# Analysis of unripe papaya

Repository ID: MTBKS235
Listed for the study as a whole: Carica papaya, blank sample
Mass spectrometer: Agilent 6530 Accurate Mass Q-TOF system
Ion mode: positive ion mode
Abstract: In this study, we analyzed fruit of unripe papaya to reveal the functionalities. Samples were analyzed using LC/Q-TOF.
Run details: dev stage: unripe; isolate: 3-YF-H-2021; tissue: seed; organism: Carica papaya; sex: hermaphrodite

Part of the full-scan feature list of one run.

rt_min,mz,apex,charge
18.67,254.191,5.8e3,2
18.81,252.084,3.6e4,1
18.85,182.188,1.1e4,1
18.94,323.103,6.3e3,1
19.20,922.010,4.6e4,1
19.20,121.051,5.2e3,-
19.28,238.179,4.3e3,-
19.30,149.043,4.7e3,-
19.32,266.101,4.7e3,1
19.58,180.157,5.9e3,1
19.62,107.069,2.3e4,1
19.62,164.135,1.0e4,-
19.65,163.131,1.0e5,-
19.65,89.059,1.0e4,-
19.65,346.075,4.4e3,1
19.66,101.095,5.0e3,-
19.81,241.202,4.0e3,-
20.14,207.157,7.1e3,1
20.27,493.359,5.1e3,-
20.46,183.076,8.5e3,1
21.03,171.147,6.4e3,1
21.09,186.219,7.3e3,-
21.64,110.008,8.3e3,-
22.05,188.199,8.3e3,1
22.09,175.095,4.5e3,-
22.10,143.069,4.6e3,1
22.48,246.240,4.1e3,-
22.90,244.189,1.1e4,1
22.91,226.178,6.5e3,-
23.01,127.071,8.9e3,-
23.49,191.162,1.4e4,1
23.50,115.110,4.6e3,-
23.52,59.049,5.5e3,-
23.58,163.073,1.2e4,1
23.58,261.107,4.1e3,-
23.66,922.010,4.7e4,-
23.72,221.138,4.3e3,-
23.74,115.076,5.1e3,-
24.05,163.074,7.4e4,1
24.05,277.081,5.5e3,1
24.29,239.126,2.7e5,1
24.29,163.074,2.0e5,1
24.29,261.107,5.7e4,1
24.29,59.050,2.3e4,-
24.29,270.167,9.2e3,-
24.29,123.043,4.1e3,-
24.30,117.090,2.7e4,1
24.31,277.081,1.1e4,-
24.40,241.131,5.6e3,-
24.42,222.168,7.6e3,1
24.42,205.141,3.4e4,1
24.42,87.044,1.4e4,-
24.75,250.175,4.0e3,-
24.76,229.196,5.8e3,-
24.76,141.957,4.5e3,-
24.79,228.193,3.3e4,-
24.80,274.271,3.2e4,-
24.81,275.275,6.5e3,-
24.89,192.136,4.1e3,-
24.92,230.245,6.1e3,-
24.99,237.110,6.1e3,1
25.32,223.062,4.2e3,-
25.35,158.152,1.8e4,1
25.37,237.110,1.9e4,-
25.37,115.074,1.2e4,1
25.37,261.107,4.5e3,-
25.38,254.136,4.4e3,-
25.38,272.255,4.4e3,-
25.50,249.203,5.5e3,-
25.55,219.184,6.2e3,-
26.03,127.059,6.7e3,-
26.05,109.997,6.4e3,-
26.05,163.057,6.6e3,-
26.06,127.070,4.2e3,-
26.08,151.034,4.4e3,-
26.11,418.218,4.7e4,1
26.11,409.158,1.4e4,1
26.11,121.063,8.3e3,-
26.11,431.212,7.0e3,-
26.11,426.135,5.9e3,-
26.11,387.177,3.1e5,1
26.11,404.203,3.0e5,1
26.11,445.229,2.3e4,1
26.11,110.007,6.8e3,-
26.11,432.229,4.6e3,-
26.12,267.120,1.3e4,1
26.12,281.099,4.4e3,-
26.12,425.132,2.4e4,-
26.12,389.182,1.2e4,-
26.12,105.069,6.7e3,-
26.13,513.240,8.1e3,-
26.13,178.120,5.1e3,-
26.25,230.245,3.0e4,1
26.31,163.073,6.6e3,1
26.35,110.008,7.6e3,-
26.40,239.126,7.1e3,-
26.57,387.176,1.5e4,1
26.57,409.158,4.8e3,-
26.72,922.010,2.7e4,1
26.72,121.051,4.9e3,-
26.95,149.021,6.5e3,-
26.95,223.094,4.8e3,1
26.96,177.053,1.1e4,1
26.96,127.071,8.7e3,-
26.96,151.033,4.6e3,-
27.01,387.176,6.9e3,-
27.09,302.302,1.7e4,-
27.22,329.002,1.3e4,1
27.22,327.005,1.3e4,-
27.24,330.999,4.7e3,-
27.53,393.282,5.9e3,1
27.60,107.069,9.4e3,-
27.62,219.193,1.8e4,1
27.63,236.220,5.8e3,1
27.76,446.249,9.2e3,1
27.76,415.207,3.2e4,1
27.76,432.234,3.1e4,1
27.76,473.260,4.8e3,1
27.99,129.126,1.3e4,-
27.99,111.116,6.3e3,-
28.13,520.335,1.5e4,1
28.45,432.235,8.0e3,1
28.46,415.208,7.1e3,1
28.60,200.170,4.3e3,-
28.61,285.152,4.8e3,1
28.62,199.167,3.1e4,-
28.62,111.116,1.9e4,1
28.96,231.156,1.4e4,-
29.15,304.297,4.0e4,1
29.23,297.079,5.8e3,-
29.23,223.062,4.9e3,-
29.40,330.332,5.1e3,1
29.44,270.312,5.7e3,1
29.48,515.361,6.1e3,2
29.54,493.348,8.0e3,1
29.56,493.850,4.7e3,-
29.63,471.335,1.2e4,2
29.67,522.350,9.0e3,1
29.73,449.322,1.4e4,2
29.80,267.156,9.6e3,1
29.82,427.310,1.6e4,2
29.91,405.297,1.4e4,2
29.91,792.559,4.0e3,1
30.01,748.534,8.4e3,1
30.09,337.213,4.4e3,1
30.10,704.509,8.3e3,1
30.10,404.275,6.5e3,-
30.10,418.291,4.9e3,-
30.21,660.483,8.1e3,1
30.31,616.457,8.5e3,-
30.38,402.354,7.2e3,-
30.41,572.431,9.6e3,-
30.43,207.171,5.8e3,-
30.47,226.213,5.9e3,-
30.51,528.405,1.1e4,1
30.54,267.169,7.3e3,1
30.55,279.228,6.6e3,1
30.61,484.380,1.3e4,-
30.72,440.354,1.2e4,-
30.82,327.075,9.3e3,1
30.82,396.328,1.2e4,1
30.92,352.302,7.9e3,1
30.94,291.249,4.3e3,1
30.95,308.276,5.7e3,-
31.02,247.224,5.4e3,1
31.14,452.318,1.2e5,1
31.16,332.328,1.0e4,-
31.18,284.328,1.0e4,1
31.28,311.162,4.9e3,1
31.29,295.224,5.5e3,1
31.62,298.177,5.8e3,1
31.68,295.223,5.7e3,-
31.75,293.172,7.1e3,1
31.98,259.188,1.1e4,-
32.04,326.375,4.5e3,1
32.06,297.079,9.1e3,1
32.07,371.098,1.7e4,1
32.07,389.108,1.0e4,1
32.07,374.192,6.9e3,1
32.07,365.132,4.9e3,1
32.08,163.073,2.3e4,1
32.08,343.151,1.6e4,-
32.08,163.130,6.0e3,1
32.09,360.177,5.7e3,-
32.13,163.130,5.4e3,1
32.33,522.244,5.2e3,1
32.39,340.391,2.3e4,1
32.40,430.385,5.3e3,-
32.45,228.229,1.7e4,1
32.50,273.182,1.1e4,-
32.62,279.157,2.2e5,1
32.62,149.022,1.1e5,1
32.62,205.084,7.2e4,1
32.62,310.199,5.1e3,1
32.62,317.112,5.0e3,-
32.63,301.138,9.1e3,-
32.92,400.374,4.1e3,1
32.98,418.291,5.1e3,-
33.11,312.359,2.7e4,1
33.23,254.245,3.1e4,1
